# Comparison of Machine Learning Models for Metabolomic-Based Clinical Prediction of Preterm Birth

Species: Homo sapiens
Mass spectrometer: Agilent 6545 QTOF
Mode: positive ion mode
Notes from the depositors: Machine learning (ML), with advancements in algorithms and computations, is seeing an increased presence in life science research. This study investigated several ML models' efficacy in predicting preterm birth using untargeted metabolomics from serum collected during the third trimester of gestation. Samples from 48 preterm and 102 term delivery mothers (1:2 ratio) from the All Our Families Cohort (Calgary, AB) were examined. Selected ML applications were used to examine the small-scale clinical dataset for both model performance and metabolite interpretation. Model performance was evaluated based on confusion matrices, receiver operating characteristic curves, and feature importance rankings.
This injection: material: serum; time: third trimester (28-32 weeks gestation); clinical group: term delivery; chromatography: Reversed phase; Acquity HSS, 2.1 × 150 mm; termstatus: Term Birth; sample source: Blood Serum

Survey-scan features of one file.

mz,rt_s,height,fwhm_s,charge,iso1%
233.075,445,6.1e2,6,-,-
230.143,446,3.7e3,5,-,-
371.097,446,2.8e3,6,-,-
188.000,446,2.6e3,7,-,-
190.000,446,2.0e3,6,-,-
475.256,446,1.6e3,5,1,23
257.106,446,1.6e3,5,-,-
319.082,446,1.4e3,6,-,-
369.188,446,1.3e3,8,2,34
296.185,446,9.5e2,4,-,-
145.122,446,9.0e2,5,-,-
483.243,446,8.7e2,4,-,-
191.996,446,8.6e2,5,-,-
456.074,446,7.6e2,5,-,-
107.966,446,3.4e3,4,-,-
240.129,446,3.0e3,5,2,29
388.087,446,2.9e3,5,1,12
405.077,446,1.8e3,6,-,-
365.124,446,1.8e3,4,1,20
278.173,446,1.7e3,3,-,-
385.720,446,1.3e3,3,2,43
366.181,446,1.3e3,6,-,-
243.941,446,1.2e3,4,-,-
488.225,446,1.1e3,4,-,-
140.068,446,9.2e2,7,-,-
260.931,446,9.1e2,4,-,-
321.084,446,9.1e2,5,-,-
511.232,446,8.7e2,5,-,-
623.228,446,8.6e2,5,-,-
364.116,446,8.3e2,8,-,-
277.921,446,7.7e2,4,-,-
231.142,446,7.4e2,5,-,-
376.183,446,7.0e2,5,-,-
245.620,446,6.3e2,4,-,-
287.131,446,6.3e2,8,-,-
192.944,446,6.0e2,4,-,-
481.274,446,3.9e3,4,1,22
304.114,446,2.9e3,7,-,-
355.194,446,2.4e3,4,-,-
356.194,446,1.7e3,5,2,55
512.202,446,1.7e3,4,1,27
350.218,446,1.4e3,3,2,42
456.283,446,1.4e3,4,2,65
606.238,446,8.4e2,5,-,-
179.069,446,6.8e2,6,-,-
349.156,447,2.1e3,7,-,-
183.069,447,1.7e3,5,-,-
109.101,447,1.6e3,8,-,-
482.739,447,1.4e3,4,-,-
230.645,447,1.3e3,5,-,-
259.136,447,8.1e2,4,-,-
574.172,447,6.9e2,5,-,-
589.249,447,6.4e2,5,-,-
276.156,447,2.6e3,4,-,-
223.048,447,1.1e3,4,-,-
373.663,447,1.1e3,6,2,76
425.176,447,8.0e2,4,-,-
309.128,448,4.2e3,7,-,-
401.218,448,7.1e2,5,-,-
245.114,448,3.3e3,4,-,-
185.154,449,1.1e3,4,-,-
289.140,449,9.2e2,5,-,-
313.096,449,9.1e2,9,-,-
129.057,449,7.2e2,9,-,-
150.072,449,3.0e3,9,-,-
392.729,449,2.0e3,3,2,57
281.134,449,1.8e3,4,1,15
310.200,449,1.4e3,4,1,25
292.189,449,1.2e3,3,-,-
355.171,449,1.0e3,4,-,-
290.268,449,1.0e3,4,-,-
385.182,449,7.5e2,8,-,-
155.106,449,7.5e2,6,-,-
280.188,449,6.6e2,3,-,-
417.159,449,6.2e2,3,-,-
409.182,449,1.8e3,5,-,-
369.223,449,1.1e3,3,-,-
315.177,450,9.7e2,7,-,-
211.168,450,8.0e2,3,-,-
365.155,450,7.6e2,7,-,-
343.207,450,6.3e2,8,-,-
170.083,450,2.3e3,10,-,-
313.197,450,2.2e3,5,1,19
259.129,450,1.5e3,4,-,-
235.130,450,1.3e3,14,-,-
359.202,450,9.2e2,6,1,28
112.990,450,7.4e2,10,-,-
318.075,450,1.6e3,6,-,-
255.156,450,7.6e2,4,-,-
150.090,450,6.4e2,4,-,-
345.207,450,6.0e2,5,-,-
263.161,451,4.6e3,4,1,17
293.135,451,3.2e3,5,1,16
311.146,451,1.7e3,6,-,-
365.191,451,8.3e2,5,-,-
221.114,451,6.7e2,6,-,-
293.171,451,2.1e3,8,1,18
277.140,451,1.7e3,5,1,17
217.119,451,1.5e3,4,-,-
243.158,451,1.3e3,4,-,-
